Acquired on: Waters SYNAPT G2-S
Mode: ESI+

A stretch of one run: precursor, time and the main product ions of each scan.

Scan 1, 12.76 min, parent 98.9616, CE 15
96.4174	100

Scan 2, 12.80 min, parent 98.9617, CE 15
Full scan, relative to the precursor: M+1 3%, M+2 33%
75.3572	100

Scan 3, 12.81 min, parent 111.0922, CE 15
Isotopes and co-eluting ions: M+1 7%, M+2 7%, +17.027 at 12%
111.0893	100
63.5424	62

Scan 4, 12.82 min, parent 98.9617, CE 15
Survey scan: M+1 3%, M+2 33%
73.5751	100

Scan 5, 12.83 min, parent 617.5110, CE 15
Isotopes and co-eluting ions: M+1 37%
264.2673	100
617.5087	73
252.2700	12
265.2708	10
600.6008	7
250.2495	6
575.1064	5
282.2800	5
283.2792	5
266.2710	4
227.1983	3
266.7770	3
575.1146	3
72.0445	3

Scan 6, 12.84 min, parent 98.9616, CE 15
98.0964	100

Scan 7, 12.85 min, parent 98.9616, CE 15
56.7277	100
90.0679	40

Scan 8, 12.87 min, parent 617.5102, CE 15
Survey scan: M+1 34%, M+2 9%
617.5095	100
264.2676	86
265.2705	24
252.2708	11
282.2801	9
250.2499	7
575.0989	6
250.2552	5
601.6063	3
600.6069	3
588.6171	2
332.7435	2
296.1576	2
283.2787	2

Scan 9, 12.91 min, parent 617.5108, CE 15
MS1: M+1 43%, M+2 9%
617.5107	100
264.2683	95
265.2765	14
265.2663	11
282.2785	10
250.2515	7
252.2706	7
575.0977	4
600.6161	3
253.2700	3
575.1115	3
109.0997	3
281.1034	3
251.2560	2

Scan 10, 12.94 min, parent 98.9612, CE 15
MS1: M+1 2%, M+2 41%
77.8228	100

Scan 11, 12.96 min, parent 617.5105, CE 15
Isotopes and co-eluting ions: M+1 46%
264.2685	100
617.5095	83
282.2791	16
265.2716	13
250.2538	8
252.2656	6
600.5939	5
107.0863	4
354.3737	3
601.6095	3
575.0985	3
227.2014	3
600.6095	2
305.1733	2

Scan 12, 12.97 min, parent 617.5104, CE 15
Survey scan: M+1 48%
264.2676	100
617.5107	97
265.2719	18
250.2539	16
282.2815	12
282.2740	8
291.9210	7
252.2644	6
600.6071	6
575.1014	5
373.3134	4
95.0859	4
179.0015	3
576.1035	3

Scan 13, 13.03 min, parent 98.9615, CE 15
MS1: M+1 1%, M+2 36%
88.8885	100

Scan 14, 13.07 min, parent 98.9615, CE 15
73.3560	100

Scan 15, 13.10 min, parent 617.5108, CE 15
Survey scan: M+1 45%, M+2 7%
617.5115	100
264.2682	93
282.2801	24
265.2728	16
250.2554	10
252.2674	6
109.1006	4
600.6125	3
227.1997	3
159.1151	3
277.2194	3
459.8355	2
266.2688	2
303.9566	2

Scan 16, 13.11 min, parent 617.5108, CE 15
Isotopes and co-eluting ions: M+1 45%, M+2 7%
617.5129	100
264.2696	98
265.2722	21
282.2814	14
252.2685	13
250.2516	7
600.6057	5
282.2751	5
227.2049	5
283.2904	4
109.1021	4
361.2788	4
354.3781	3
556.1343	3

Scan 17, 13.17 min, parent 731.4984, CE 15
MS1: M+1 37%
731.4998	100
477.3524	4
656.4243	3
229.2007	3
168.0672	3
155.9066	3
591.4996	3
107.0865	3
330.2418	3
395.2429	2
155.1425	2
426.2164	2
525.3674	2
426.4979	2

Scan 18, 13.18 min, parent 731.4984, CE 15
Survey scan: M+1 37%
731.5038	100
581.2731	7
563.4688	5
366.1936	4
329.1732	4
415.0373	4
439.3765	4
670.2263	4
433.9735	4
365.1998	3
400.7472	3
437.3216	3
714.5026	3
332.1819	3

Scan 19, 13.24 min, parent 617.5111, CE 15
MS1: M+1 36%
617.5114	100
264.2685	92
282.2797	20
265.2720	15
252.2693	8
250.2507	6
252.2748	4
227.2040	3
600.6080	3
266.2732	3
575.1027	3
415.9862	3
442.3441	2
414.7032	2

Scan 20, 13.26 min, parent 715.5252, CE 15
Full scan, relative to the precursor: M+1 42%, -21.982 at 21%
715.5280	100
333.2013	6
589.4331	5
335.2199	4
614.4727	4
170.1046	3
627.5434	2
184.1232	2
405.3188	2
677.1359	2
115.0593	2
109.1044	2
335.1979	2
127.0055	2

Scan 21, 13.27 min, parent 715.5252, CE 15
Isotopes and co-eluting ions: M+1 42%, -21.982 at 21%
715.5256	100
333.2011	6
335.2172	5
333.2084	4
593.5139	2
614.4806	2
707.2067	2
95.0488	2
463.3056	2
511.8188	2
350.1639	2
67.0539	2
529.6519	2
693.1942	2

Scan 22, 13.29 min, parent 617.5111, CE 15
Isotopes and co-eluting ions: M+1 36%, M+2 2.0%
617.5112	100
264.2674	89
264.2721	41
265.2726	23
250.2536	12
282.2810	10
252.2694	7
282.2758	6
601.6154	4
268.2659	3
587.3580	3
354.3761	3
228.2043	3
252.2624	3

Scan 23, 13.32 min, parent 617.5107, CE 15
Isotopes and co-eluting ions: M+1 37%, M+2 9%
264.2694	100
617.5110	87
265.2729	20
282.2787	12
250.2516	11
252.2691	8
93.0715	4
268.2654	4
354.3726	3
283.2831	3
588.6115	3
121.0995	3
262.2261	2
253.2723	2

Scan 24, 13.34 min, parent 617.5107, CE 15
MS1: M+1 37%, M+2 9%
264.2693	100
617.5104	79
265.2729	21
282.2798	14
250.2520	12
252.2700	11
600.6102	4
283.2852	3
67.0560	3
575.1031	3
81.0700	2
109.1008	2
341.3091	2
601.6177	2

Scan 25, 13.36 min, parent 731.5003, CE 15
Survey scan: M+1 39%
731.4990	100
365.1956	6
367.2113	4
201.1430	3
363.1810	3
476.3054	3
277.2146	3
556.5635	3
565.4267	2
690.4379	2
629.2507	2
419.2347	2
184.0735	2
507.3652	2

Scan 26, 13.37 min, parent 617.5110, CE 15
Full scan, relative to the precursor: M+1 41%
617.5102	100
264.2693	99
265.2734	25
250.2530	12
282.2782	10
252.2709	4
600.6087	4
227.2043	3
379.2626	3
283.2816	3
576.1071	2
365.9850	2
559.3665	2
268.2638	2

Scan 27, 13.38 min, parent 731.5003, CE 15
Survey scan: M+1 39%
731.4968	100
365.1917	4
275.1973	3
263.1788	3
563.4656	3
476.2972	2
270.3315	2
439.3745	2
365.2001	2
135.0814	2
479.3353	2
572.4803	2
589.4870	2
542.7897	2

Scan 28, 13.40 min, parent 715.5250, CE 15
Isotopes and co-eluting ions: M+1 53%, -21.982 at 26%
715.5250	100
333.2017	10
335.2194	4
349.2041	3
293.3023	2
613.4886	2
85.9734	2
105.0688	2
273.1812	2
319.2242	2
699.5488	2
700.5278	2
690.5349	2
336.2199	2

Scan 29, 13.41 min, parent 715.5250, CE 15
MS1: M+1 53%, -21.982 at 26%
715.5255	100
333.2011	13
335.2198	5
518.3333	2
578.2180	2
388.7365	2
545.7289	2
461.2275	2
451.3869	2
603.4376	2
535.3405	1
653.0009	1
405.3087	1
681.6762	1

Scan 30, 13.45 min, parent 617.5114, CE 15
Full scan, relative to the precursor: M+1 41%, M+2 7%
264.2692	100
617.5114	87
250.2547	14
282.2792	9
265.2736	9
252.2693	8
265.2666	4
283.2782	4
266.2732	4
123.1163	3
601.6113	3
251.2564	3
93.0678	3
217.8708	2

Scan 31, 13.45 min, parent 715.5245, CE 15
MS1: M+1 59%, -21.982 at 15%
715.5260	100
333.2018	13
335.2206	5
334.2108	2
613.4766	2
335.2116	2
317.2179	2
433.0633	2
614.4862	2
227.2018	2
171.0659	2
283.2628	1
561.4357	1
595.3658	1

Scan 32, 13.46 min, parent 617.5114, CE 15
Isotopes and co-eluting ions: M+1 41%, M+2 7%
264.2682	100
617.5123	75
265.2722	20
282.2773	17
250.2520	13
252.2692	6
600.6040	4
251.2576	4
601.6076	3
95.0872	3
354.3689	3
109.1053	2
586.6838	2

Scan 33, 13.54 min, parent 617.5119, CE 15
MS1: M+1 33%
617.5114	100
264.2676	89
282.2809	15
252.2690	12
265.2710	12
250.2505	9
600.6124	5
250.2583	4
575.1013	3
264.7425	3
91.0568	3
123.1186	3
309.1715	2
264.3011	2

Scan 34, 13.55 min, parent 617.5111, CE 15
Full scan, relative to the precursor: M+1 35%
617.5113	100
264.2682	98
265.2722	24
282.2790	12
250.2527	11
252.2661	6
252.2716	5
575.1056	4
283.2827	4
296.1600	2
297.1645	2
601.6152	2
251.2568	2
266.2782	2

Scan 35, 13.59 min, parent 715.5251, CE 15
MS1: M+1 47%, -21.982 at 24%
715.5254	100
333.2024	10
333.2076	4
334.2091	4
335.2195	4
319.2283	3
335.2256	2
690.4521	2
335.2115	2
109.0652	2
519.7526	2
615.0355	2
696.1899	1
351.1785	1

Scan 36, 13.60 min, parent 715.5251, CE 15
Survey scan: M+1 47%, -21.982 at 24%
715.5262	100
333.2081	5
333.1996	4
335.2128	3
335.2201	2
134.1031	2
578.4238	1
699.5184	1
179.0024	1
441.3199	1
658.2341	1
404.1844	1
405.3106	1
277.2172	1

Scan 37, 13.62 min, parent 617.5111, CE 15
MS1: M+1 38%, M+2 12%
264.2686	100
617.5125	84
265.2718	23
282.2780	12
250.2535	11
252.2696	9
354.3728	4
601.6119	4
121.1023	3
280.2615	3
265.7533	3
600.6036	3
93.0711	3
575.0996	3

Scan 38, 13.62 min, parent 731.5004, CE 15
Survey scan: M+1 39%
731.4997	100
365.1918	5
477.3253	4
479.3429	4
365.8290	3
151.1118	3
505.4660	3
556.2729	3
307.1033	3
437.3253	2
349.1944	2
82.0730	2
715.5369	2
423.0070	2

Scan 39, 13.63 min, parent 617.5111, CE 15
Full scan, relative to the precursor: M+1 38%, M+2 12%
264.2686	100
617.5114	68
265.2717	15
282.2769	14
250.2519	5
600.6061	5
283.2821	5
252.2690	4
576.5159	4
238.2532	3
252.2749	3
93.0690	2
304.1184	2

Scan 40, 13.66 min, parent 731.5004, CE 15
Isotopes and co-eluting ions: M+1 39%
731.4995	100
365.1931	5
347.1898	4
131.0851	4
577.5228	4
650.4775	4
178.9996	3
617.2764	2
206.1293	2
161.0923	2
135.1178	2
377.3539	2
384.9729	2
440.7121	2

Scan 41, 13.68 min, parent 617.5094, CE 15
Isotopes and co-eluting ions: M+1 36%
264.2686	100
617.5105	93
265.2703	14
250.2534	12
282.2814	10
600.6093	7
252.2727	6
280.2622	4
68.0579	4
183.1367	3
313.2789	3
251.2624	3
601.6075	3
252.2654	2

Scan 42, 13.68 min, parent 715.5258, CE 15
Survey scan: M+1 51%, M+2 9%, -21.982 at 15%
715.5255	100
333.1974	4
335.2200	4
333.2057	4
334.2050	3
335.2125	2
336.2248	2
441.3154	1
672.2761	1
564.4628	1
529.4162	1
99.0819	1
187.1136	1
557.9167	1

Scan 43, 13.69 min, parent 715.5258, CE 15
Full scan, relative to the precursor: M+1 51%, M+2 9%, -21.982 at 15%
715.5255	100
333.2065	10
335.2181	4
381.4383	2
336.2261	1
405.3163	1
261.2245	1
231.1342	1
229.0773	1
603.4358	1
437.2839	1
600.5123	1
487.3001	1
609.1196	1

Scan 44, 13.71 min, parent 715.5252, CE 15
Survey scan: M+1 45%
715.5256	100
333.2028	13
335.2182	4
277.2152	2
577.4161	2
334.2044	2
649.1926	2
613.4784	1
418.2687	1
405.3099	1
702.0413	1
700.3830	1
670.9055	1
445.2979	1

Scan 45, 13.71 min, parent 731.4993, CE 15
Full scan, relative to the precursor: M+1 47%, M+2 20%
731.5016	100
365.1938	2
382.8805	2
380.3625	2
275.2029	2
107.0863	2
347.1812	2
575.4961	2
273.2595	1
293.0988	1
336.1437	1
363.1821	1
173.1349	1
302.2526	1

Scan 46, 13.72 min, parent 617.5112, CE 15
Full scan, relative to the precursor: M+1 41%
264.2690	100
617.5103	100
265.2719	33
282.2797	17
250.2524	8
252.2678	8
253.2710	6
266.2810	5
252.2740	5
251.2531	4
589.6176	2
283.2885	2
147.1161	2

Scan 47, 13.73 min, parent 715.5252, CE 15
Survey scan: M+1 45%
715.5255	100
333.2059	8
335.2196	7
313.2768	2
478.1972	1
608.3920	1
336.2231	1
334.2129	1
481.5868	1
674.5670	1
173.1378	1
460.2867	1
676.4363	1
275.2030	1

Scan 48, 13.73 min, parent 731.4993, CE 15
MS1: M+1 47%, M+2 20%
731.5013	100
555.2680	5
589.4824	4
365.1878	4
439.3418	3
348.1855	3
365.1993	3
455.3686	3
183.1389	3
241.1325	3
713.5741	3
295.0761	3
125.0961	2
275.2031	2

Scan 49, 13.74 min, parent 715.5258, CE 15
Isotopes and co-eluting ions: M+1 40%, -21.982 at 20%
715.5253	100
333.2013	12
335.2206	2
334.2029	2
353.2545	1
161.1345	1
622.1978	1
414.9143	1
604.5345	1
155.1228	1
369.3596	1
601.6797	1
333.7716	1
678.6082	1

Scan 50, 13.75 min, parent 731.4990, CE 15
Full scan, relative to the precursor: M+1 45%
731.4991	100
365.1907	5
614.1319	3
81.0704	3
275.2018	3
479.3285	3
402.1245	2
713.5753	2
379.3253	2
440.3540	2
651.4423	2
661.0372	2
690.4565	2
347.1847	2

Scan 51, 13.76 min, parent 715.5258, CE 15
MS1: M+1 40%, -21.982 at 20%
715.5255	100
333.2024	8
335.2223	4
334.2062	2
333.2169	2
264.7657	2
335.2159	1
149.0959	1
163.1467	1
156.0707	1
531.3421	1
295.1994	1
405.3102	1
435.2399	1

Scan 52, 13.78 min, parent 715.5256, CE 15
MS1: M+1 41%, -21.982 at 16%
715.5240	100
333.2008	9
335.2221	4
695.1961	3
405.3142	3
335.2114	2
334.2105	2
150.9012	2
441.3181	2
468.3773	2
613.4758	2
347.1836	2
307.1553	1
501.6579	1

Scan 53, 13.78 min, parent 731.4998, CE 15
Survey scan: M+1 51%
731.4996	100
663.0336	3
175.0613	3
479.3419	3
275.1995	3
257.1888	2
719.6392	2
256.1560	2
475.3421	2
650.1283	2
695.4861	2
121.0374	2
477.3217	2
652.6718	2

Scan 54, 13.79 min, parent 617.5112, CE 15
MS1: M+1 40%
264.2680	100
617.5097	94
265.2720	20
250.2532	10
282.2785	10
252.2694	8
600.6037	3
251.2569	3
537.2592	2
227.2041	2

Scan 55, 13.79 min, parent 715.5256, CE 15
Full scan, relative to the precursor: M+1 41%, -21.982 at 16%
715.5248	100
333.1996	5
335.2202	4
334.2077	3
441.3165	1
701.4924	1
248.2508	1
642.0619	1
159.1149	1
543.6436	1
337.2730	1
181.1026	1
498.5174	1
336.2249	1

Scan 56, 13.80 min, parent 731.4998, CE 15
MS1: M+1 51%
731.4993	100
365.1903	6
664.4953	4
577.8340	3
467.3757	3
256.2059	2
109.1005	2
367.2167	2
439.3588	2
366.3218	2
235.0390	2
231.2105	2
239.1755	2
422.3438	2

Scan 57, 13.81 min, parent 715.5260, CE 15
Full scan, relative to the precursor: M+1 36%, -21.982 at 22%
715.5256	100
333.2032	10
335.2209	5
405.3183	2
334.2044	2
610.2039	2
633.5310	1
685.3505	1
405.2043	1
562.4174	1
692.6505	1
192.9800	1
577.2117	1
536.8398	1

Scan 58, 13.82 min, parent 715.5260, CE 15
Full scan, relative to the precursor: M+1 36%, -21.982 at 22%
715.5272	100
333.2009	7
335.2185	3
405.3132	2
336.2212	1
447.4332	1
334.2024	1
437.4222	1
335.2072	1
668.7795	1
447.2010	1
335.2263	1
656.4855	1
633.2606	1

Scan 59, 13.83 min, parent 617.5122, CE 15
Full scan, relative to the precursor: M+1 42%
264.2683	100
617.5110	67
265.2726	19
250.2517	13
282.2784	11
252.2688	6
282.2867	4
601.6135	3
389.9750	3
600.6006	2
193.1573	2

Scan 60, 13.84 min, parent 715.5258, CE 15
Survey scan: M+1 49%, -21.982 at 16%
715.5266	100
333.2039	7
335.2184	2
575.4468	2
334.2110	2
351.2155	2
335.2537	1
308.0151	1
336.2198	1
405.3109	1
352.7654	1
545.4201	1
701.5746	1
421.2934	1

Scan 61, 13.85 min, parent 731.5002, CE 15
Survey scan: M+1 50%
731.5020	100
275.1996	2
350.2086	2
298.1264	2
717.5316	2
475.3405	2
542.1028	2
439.3842	2
632.1466	2
249.2232	2
119.8458	2
365.1935	2
132.0903	1
557.4229	1

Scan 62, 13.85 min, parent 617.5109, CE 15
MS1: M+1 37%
264.2690	100
617.5118	93
250.2519	10
282.2789	10
252.2678	9
265.2677	8
265.2754	7
600.6083	5
268.2629	3
283.2819	3
601.6057	3
251.2565	2
495.3122	2
313.2751	2

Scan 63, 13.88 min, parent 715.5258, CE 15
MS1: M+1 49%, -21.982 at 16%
715.5262	100
333.2058	9
462.9429	2
654.1694	2
335.2247	2
349.1953	1
663.7238	1
698.1095	1
335.2174	1
109.1001	1
314.1916	1
671.2662	1
331.1780	1
462.2981	1

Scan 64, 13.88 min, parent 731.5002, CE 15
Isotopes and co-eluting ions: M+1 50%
731.5002	100
365.1930	4
687.5276	3
275.2001	3
434.2191	2
648.2626	2
479.3441	2
475.3015	2
267.0822	2
703.9935	2
335.1590	2
493.3006	2
552.4750	2
291.1931	2

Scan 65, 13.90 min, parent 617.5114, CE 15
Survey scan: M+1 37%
617.5113	100
264.2688	98
265.2710	23
250.2516	13
282.2774	13
600.6083	5
252.2728	4
252.2662	3
601.6166	3
372.8079	2
575.0983	2

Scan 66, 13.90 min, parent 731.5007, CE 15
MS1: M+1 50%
731.5011	100
475.3427	3
684.5487	2
725.0484	2
365.1915	2
147.1149	2
81.0690	2
317.2432	2
346.1752	1
479.3264	1
578.4511	1
722.5670	1
247.1504	1
352.2480	1

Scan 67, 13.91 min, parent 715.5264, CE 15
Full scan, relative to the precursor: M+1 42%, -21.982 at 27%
715.5256	100
333.2035	7
335.2202	4
334.2066	2
405.3192	2
663.6255	2
383.3258	1
711.4936	1
658.7219	1
498.4609	1
313.1779	1
184.0766	1
363.1815	1
699.5861	1

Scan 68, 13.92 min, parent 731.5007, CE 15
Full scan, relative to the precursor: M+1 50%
731.4999	100
713.2407	3
639.9477	3
313.2747	3
454.2213	3
383.3325	2
183.1171	2
698.1315	2
674.3857	2
349.1779	2
526.1335	2
365.1921	2
423.8193	2
701.3766	2

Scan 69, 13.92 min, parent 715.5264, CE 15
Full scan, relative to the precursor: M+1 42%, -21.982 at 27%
715.5270	100
333.2040	6
335.2208	4
334.2094	4
668.2806	2
191.8174	2
704.2345	2
107.0850	1
227.1996	1
333.3657	1
334.2032	1
405.3106	1
611.3854	1
360.2202	1

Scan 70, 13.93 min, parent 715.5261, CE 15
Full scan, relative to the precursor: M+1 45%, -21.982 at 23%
715.5258	100
333.2027	10
335.2177	2
387.3002	1
319.1638	1
333.8635	1
701.5612	1
413.1996	1
335.2257	1
475.3015	1
598.3008	1
272.1241	1
353.4248	1
630.9404	1

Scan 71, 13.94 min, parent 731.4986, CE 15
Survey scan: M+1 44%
731.5004	100
109.1073	2
715.5283	2
171.0627	2
703.3101	2
201.0268	2
475.3013	2
131.0878	2
589.4766	2
257.1888	2
341.2965	2
87.9175	2
683.3530	2
256.1367	2

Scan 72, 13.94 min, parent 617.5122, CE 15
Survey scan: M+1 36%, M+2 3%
264.2681	100
617.5110	86
282.2787	14
265.2714	14
250.2529	10
354.3776	3
252.2691	3
600.6113	3
252.2623	2
119.0856	2
135.1189	2
579.4399	2

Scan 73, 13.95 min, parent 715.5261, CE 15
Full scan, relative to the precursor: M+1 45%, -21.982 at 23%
715.5257	100
333.2046	12
335.2229	3
405.3167	2
441.2667	2
334.2006	1
423.3128	1
405.3042	1
335.2159	1
662.9275	1
646.5461	1
177.1248	1
353.2363	1
380.3902	1

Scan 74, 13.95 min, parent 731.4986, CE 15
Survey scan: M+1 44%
731.4994	100
351.2337	2
479.3365	2
552.0412	2
327.8159	2
477.3136	2
592.5001	2
438.3331	1
690.5592	1
307.1879	1
519.3889	1
335.1936	1
618.6864	1
199.0958	1

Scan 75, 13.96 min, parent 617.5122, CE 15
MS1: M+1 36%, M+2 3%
264.2688	100
617.5125	85
265.2732	21
282.2798	12
250.2526	10
252.2662	5
600.6096	4
252.2717	4
264.8287	3
253.2706	2
384.1142	2

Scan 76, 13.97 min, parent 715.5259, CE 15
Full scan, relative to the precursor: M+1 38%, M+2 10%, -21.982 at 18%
715.5255	100
333.2015	9
334.2084	4
335.2140	3
463.3387	2
554.3779	1
87.0450	1
335.2227	1
392.2995	1
687.5311	1
383.3321	1
251.2249	1
81.0716	1
292.1976	1

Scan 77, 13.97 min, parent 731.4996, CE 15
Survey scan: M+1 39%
731.5021	100
630.5031	2
275.2034	2
365.1921	2
143.0869	2
479.3304	2
184.0744	2
659.8922	2
365.2004	2
477.3530	1
569.4493	1
439.3805	1
367.2132	1
313.2721	1

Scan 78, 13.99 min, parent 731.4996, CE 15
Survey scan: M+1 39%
731.4970	100
683.3239	3
408.9311	2
301.1792	2
313.2703	2
366.1929	2
365.1963	2
479.3365	1
660.8755	1
589.4855	1
476.3054	1
475.3426	1
429.7629	1
184.0697	1

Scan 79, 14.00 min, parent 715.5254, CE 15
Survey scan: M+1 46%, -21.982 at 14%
715.5256	100
333.2036	7
335.2187	4
361.7691	1
613.4774	1
495.0171	1
334.2098	1
405.3114	1
302.2693	1
307.0608	1
367.3360	1
336.2228	1
551.4788	1
313.2748	1

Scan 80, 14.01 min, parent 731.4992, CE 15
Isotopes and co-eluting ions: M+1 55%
731.4988	100
365.1920	3
690.6307	1
347.1787	1
220.8188	1
462.5672	1
367.2054	1
376.2055	1
675.0571	1
349.2030	1
475.3452	1
147.1177	1
156.1122	1
635.7284	1

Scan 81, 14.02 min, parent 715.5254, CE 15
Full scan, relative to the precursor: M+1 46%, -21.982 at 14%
715.5259	100
333.2021	7
335.2221	3
646.2778	2
334.2077	1
535.2274	1
444.2321	1
406.3172	1
325.2950	1
349.1953	1
337.2360	1
195.0993	1
497.9764	1
589.4821	1

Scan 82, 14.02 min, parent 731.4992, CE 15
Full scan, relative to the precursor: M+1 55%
731.5004	100
123.1201	2
611.4417	2
157.1053	2
301.1821	2
629.5745	2
98.0714	2
476.3507	2
257.0385	1
275.1959	1
475.3365	1
161.1323	1
71.0929	1
351.2114	1

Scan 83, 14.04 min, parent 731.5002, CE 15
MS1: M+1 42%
731.5005	100
275.2067	3
365.1892	2
589.4859	1
367.1974	1
715.5247	1
61.9975	1
682.2754	1
247.2067	1
205.1202	1
627.8342	1
239.0601	1
267.0821	1
333.2026	1

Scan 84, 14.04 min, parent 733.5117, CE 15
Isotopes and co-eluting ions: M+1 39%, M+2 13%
733.5138	100
660.3642	5
365.1956	3
605.4836	3
313.2768	3
478.3159	3
439.3459	2
520.4134	2
229.1436	2
351.2147	2
479.3298	2
715.5339	2
81.0701	2
545.9769	2

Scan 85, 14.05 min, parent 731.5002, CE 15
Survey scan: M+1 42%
731.5008	100
365.1955	2
485.1712	2
680.8057	2
162.0955	1
273.2179	1
587.4611	1
476.3441	1
716.5175	1
461.3314	1
277.1822	1
406.2168	1
79.0548	1
469.9644	1

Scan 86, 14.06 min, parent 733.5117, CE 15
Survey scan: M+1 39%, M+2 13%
733.5110	100
187.1083	4
529.6171	4
439.3389	3
606.4509	3
369.2306	3
473.3002	2
383.3224	2
484.2596	2
437.3307	2
119.0843	2
507.3702	2
669.7138	2
163.0051	2

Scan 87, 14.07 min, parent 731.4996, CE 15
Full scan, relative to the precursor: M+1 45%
731.4992	100
109.1012	2
475.3459	2
517.0272	1
347.1809	1
367.2051	1
439.3716	1
275.2058	1
161.1322	1
349.1954	1
424.3206	1
516.3597	1
572.2430	1
582.4750	1

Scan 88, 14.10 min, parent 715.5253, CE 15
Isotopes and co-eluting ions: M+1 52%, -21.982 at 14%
715.5262	100
333.2024	10
335.2228	3
334.2119	2
581.5397	2
349.1966	1
518.4773	1
682.5981	1
405.3123	1
599.5380	1
579.4355	1
573.3831	1
337.2337	1
383.2558	1

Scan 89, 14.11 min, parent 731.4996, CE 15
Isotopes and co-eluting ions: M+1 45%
731.4985	100
475.3446	2
616.4026	2
363.1831	1
320.2320	1
385.2750	1
367.1825	1
365.1992	1
236.1514	1
247.2051	1
314.2758	1
439.2349	1
477.3188	1
506.2311	1

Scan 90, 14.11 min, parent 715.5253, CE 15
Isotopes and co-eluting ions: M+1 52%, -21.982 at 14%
715.5261	100
333.2030	12
335.2190	5
405.3074	2
334.2073	1
337.2182	1
336.2239	1
247.2088	1
192.9816	1
556.6201	1
422.9885	1
446.2814	1
459.2651	1
516.9771	1

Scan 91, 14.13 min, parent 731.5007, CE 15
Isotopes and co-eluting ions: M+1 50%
731.4993	100
449.1057	2
275.2000	2
587.4638	2
436.3166	1
498.0283	1
365.1898	1
95.0854	1
344.0556	1
668.5722	1
670.5487	1
223.1500	1
383.3374	1
331.1848	1
